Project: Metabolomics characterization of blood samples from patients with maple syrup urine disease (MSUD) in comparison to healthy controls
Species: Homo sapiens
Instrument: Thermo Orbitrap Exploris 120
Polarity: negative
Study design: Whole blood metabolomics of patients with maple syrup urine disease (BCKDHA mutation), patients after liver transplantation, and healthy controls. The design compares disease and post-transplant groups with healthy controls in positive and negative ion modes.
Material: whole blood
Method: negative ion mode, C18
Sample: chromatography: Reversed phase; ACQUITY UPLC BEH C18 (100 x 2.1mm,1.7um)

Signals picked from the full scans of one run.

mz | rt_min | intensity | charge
125.8722 | 6.12 | 5.3e5 | -
161.8490 | 6.12 | 5.1e5 | -
160.8335 | 6.12 | 3.3e5 | -
324.7622 | 6.12 | 3.3e5 | -
737.5357 | 6.12 | 2.9e5 | -
154.8798 | 6.13 | 1.1e6 | -
143.8642 | 6.13 | 5.6e5 | -
473.2989 | 6.13 | 4.4e5 | -
437.3222 | 6.13 | 3.5e5 | -
743.5415 | 6.13 | 3.1e5 | -
255.2328 | 6.13 | 2.9e6 | 1
176.8358 | 6.13 | 1.8e6 | -
325.1476 | 6.13 | 1.4e6 | 1
281.2484 | 6.14 | 1.4e6 | 1
380.2202 | 6.14 | 1.1e6 | -
344.7301 | 6.14 | 4.2e5 | -
170.8472 | 6.14 | 3.6e5 | -
288.7690 | 6.14 | 3.1e5 | -
820.5623 | 6.15 | 2.3e6 | 1
277.1442 | 6.15 | 1.3e6 | 1
233.1544 | 6.15 | 7.0e5 | -
315.2536 | 6.15 | 5.9e5 | -
460.3192 | 6.15 | 5.9e5 | -
175.8389 | 6.15 | 5.5e5 | -
576.2850 | 6.15 | 4.0e5 | -
766.5148 | 6.15 | 3.7e5 | -
375.1841 | 6.15 | 3.5e5 | -
332.2360 | 6.15 | 3.1e5 | -
498.2619 | 6.16 | 2.6e6 | 1
830.5910 | 6.16 | 1.4e6 | 1
208.8447 | 6.16 | 8.9e5 | -
386.1637 | 6.16 | 8.5e5 | -
163.8461 | 6.16 | 4.0e5 | -
178.8332 | 6.16 | 3.4e5 | -
313.7907 | 6.16 | 3.3e5 | -
78.9178 | 6.17 | 2.4e6 | -
796.5453 | 6.17 | 1.8e6 | -
313.2383 | 6.17 | 7.2e5 | -
212.8389 | 6.17 | 6.2e5 | -
716.5224 | 6.17 | 6.1e5 | -
788.4992 | 6.17 | 4.0e5 | -
295.2276 | 6.17 | 9.5e5 | -
343.2274 | 6.17 | 9.4e5 | 1
215.1648 | 6.17 | 7.7e5 | -
742.5386 | 6.17 | 7.1e5 | -
199.8555 | 6.17 | 6.9e5 | -
328.7562 | 6.17 | 5.0e5 | -
852.5041 | 6.17 | 4.7e5 | -
146.9994 | 6.17 | 4.4e5 | -
847.5801 | 6.17 | 4.4e5 | 1
253.8350 | 6.17 | 3.4e5 | -
94.9414 | 6.17 | 3.1e5 | -
100.9325 | 6.18 | 3.9e6 | -
132.9224 | 6.18 | 3.6e6 | -
130.9912 | 6.18 | 1.1e6 | -
173.8419 | 6.18 | 5.8e5 | -
616.9805 | 6.18 | 4.8e5 | -
222.8294 | 6.18 | 4.4e5 | -
369.7519 | 6.18 | 3.1e5 | -
262.7642 | 6.18 | 3.0e5 | -
302.7458 | 6.18 | 2.9e5 | -
408.2211 | 6.18 | 2.9e5 | -
197.8029 | 6.19 | 3.0e6 | -
398.2653 | 6.19 | 1.6e6 | -
400.1794 | 6.19 | 1.2e6 | 1
221.1542 | 6.19 | 9.7e5 | -
197.7965 | 6.19 | 9.6e5 | -
319.2276 | 6.19 | 7.1e5 | -
582.2357 | 6.19 | 5.7e5 | -
327.2327 | 6.19 | 2.9e5 | -
461.2778 | 6.20 | 1.3e6 | -
241.7576 | 6.20 | 8.7e5 | -
345.2432 | 6.20 | 8.3e5 | -
211.8303 | 6.20 | 5.7e5 | -
666.0584 | 6.20 | 5.0e5 | -
568.2670 | 6.20 | 4.2e5 | -
512.2980 | 6.20 | 4.1e5 | -
602.3016 | 6.20 | 4.0e5 | -
260.7674 | 6.20 | 2.9e5 | -
309.1740 | 6.21 | 1.1e6 | -
569.2721 | 6.21 | 9.2e5 | 1
508.2199 | 6.21 | 5.3e5 | -
494.2518 | 6.21 | 5.2e5 | -
199.8152 | 6.21 | 4.9e5 | -
224.8264 | 6.21 | 4.7e5 | -
770.5695 | 6.21 | 4.3e5 | -
124.9233 | 6.21 | 3.2e5 | -
804.5751 | 6.21 | 2.8e6 | 1
200.8049 | 6.21 | 1.6e6 | -
195.7608 | 6.21 | 1.1e6 | -
814.5151 | 6.21 | 1.1e6 | -
303.2326 | 6.21 | 9.0e5 | -
558.2354 | 6.21 | 8.3e5 | 1
199.7511 | 6.21 | 7.2e5 | -
578.3010 | 6.21 | 7.1e5 | -
816.5149 | 6.21 | 5.3e5 | 1
854.5031 | 6.21 | 4.3e5 | -
286.1844 | 6.21 | 3.8e5 | -
825.5470 | 6.21 | 3.8e5 | -
250.1445 | 6.21 | 3.7e5 | -
453.2811 | 6.21 | 3.2e5 | -
526.2931 | 6.22 | 2.7e6 | 1
78.9178 | 6.22 | 2.5e6 | -
538.3139 | 6.22 | 2.4e6 | 1
619.2878 | 6.22 | 2.1e6 | 1
795.5500 | 6.22 | 2.1e6 | -
555.2717 | 6.22 | 2.1e6 | 1
297.2432 | 6.22 | 1.8e6 | -
197.8599 | 6.22 | 1.5e6 | -
479.2971 | 6.22 | 9.3e5 | -
253.2170 | 6.22 | 7.4e5 | -
353.1997 | 6.22 | 5.1e5 | -
586.2453 | 6.22 | 4.5e5 | -
174.8864 | 6.22 | 4.1e5 | -
118.9257 | 6.22 | 3.8e5 | -
645.3036 | 6.22 | 3.3e5 | -
745.5018 | 6.22 | 2.9e5 | -
528.2853 | 6.23 | 4.0e6 | 1
327.1633 | 6.23 | 1.9e6 | 1
476.2772 | 6.23 | 1.7e6 | 1
554.3011 | 6.23 | 1.5e6 | -
744.5539 | 6.23 | 1.3e6 | -
555.3036 | 6.23 | 1.0e6 | -
797.5476 | 6.23 | 8.3e5 | -
588.3292 | 6.23 | 4.8e5 | -
421.2261 | 6.23 | 4.4e5 | -
164.8967 | 6.23 | 3.7e5 | -
279.2326 | 6.23 | 3.3e5 | -
108.9009 | 6.24 | 3.9e6 | -
132.8992 | 6.24 | 1.8e6 | -
481.2563 | 6.24 | 1.1e6 | -
504.3087 | 6.24 | 9.6e5 | 1
323.1683 | 6.24 | 5.0e5 | -
400.6915 | 6.24 | 4.3e5 | -
360.2210 | 6.24 | 4.3e5 | -
369.1267 | 6.25 | 1.3e6 | 1
564.3297 | 6.25 | 8.9e5 | -
408.2514 | 6.25 | 7.0e5 | -
396.1454 | 6.25 | 5.8e5 | -
173.9254 | 6.25 | 4.9e5 | -
224.8188 | 6.25 | 4.4e5 | -
556.2991 | 6.25 | 4.2e5 | -
201.9055 | 6.25 | 3.8e5 | -
357.1735 | 6.25 | 3.8e5 | -
595.2872 | 6.25 | 3.1e5 | -
464.2773 | 6.25 | 6.9e5 | -
507.2716 | 6.25 | 6.7e5 | -
217.8650 | 6.25 | 6.2e5 | -
284.2230 | 6.25 | 6.2e5 | -
410.2365 | 6.25 | 5.7e5 | -
119.9065 | 6.25 | 4.5e5 | -
283.1912 | 6.25 | 4.4e5 | -
718.5372 | 6.25 | 3.1e5 | -
502.2931 | 6.26 | 1.3e6 | 1
239.7601 | 6.26 | 6.1e5 | -
223.8854 | 6.26 | 5.2e5 | -
353.7781 | 6.26 | 4.6e5 | -
386.2366 | 6.26 | 4.3e5 | -
581.3199 | 6.26 | 4.0e5 | -
319.8167 | 6.26 | 3.5e5 | -
546.2824 | 6.26 | 3.5e5 | -
321.8137 | 6.26 | 3.4e5 | -
299.2589 | 6.27 | 2.2e6 | 1
243.1963 | 6.27 | 1.8e6 | -
840.5309 | 6.27 | 1.3e6 | 1
182.9879 | 6.27 | 7.3e5 | -
434.2667 | 6.27 | 7.2e5 | -
118.9252 | 6.27 | 5.1e5 | -
179.8915 | 6.27 | 4.2e5 | -
443.3006 | 6.27 | 4.0e5 | -
533.2873 | 6.27 | 3.5e5 | -
769.5334 | 6.27 | 3.1e5 | -
463.2933 | 6.28 | 2.9e6 | 1
374.2464 | 6.28 | 1.2e6 | -
719.5339 | 6.28 | 1.1e6 | 1
338.2699 | 6.28 | 9.5e5 | -
659.5127 | 6.28 | 9.0e5 | 1
337.1843 | 6.28 | 8.7e5 | -
710.5079 | 6.28 | 7.3e5 | -
621.3034 | 6.28 | 6.5e5 | 1
401.2649 | 6.28 | 3.5e5 | -
160.9146 | 6.28 | 3.5e5 | -
293.1791 | 6.29 | 1.8e6 | 1
850.5592 | 6.29 | 1.1e6 | 1
297.2069 | 6.29 | 5.0e5 | -
199.7935 | 6.29 | 4.4e5 | -
207.0505 | 6.29 | 4.0e5 | -
404.2468 | 6.29 | 3.4e5 | -
146.9582 | 6.29 | 2.9e5 | -
269.2122 | 6.29 | 1.7e6 | 1
422.2672 | 6.29 | 9.7e5 | -
824.5427 | 6.29 | 9.3e5 | -
745.5549 | 6.29 | 7.5e5 | 1
736.5235 | 6.29 | 7.0e5 | 1
216.9336 | 6.29 | 4.5e5 | -
542.3009 | 6.29 | 4.0e5 | -
460.2829 | 6.29 | 3.7e5 | -
383.1424 | 6.30 | 2.5e6 | 1
709.5048 | 6.30 | 1.5e6 | -
410.1610 | 6.30 | 9.6e5 | -
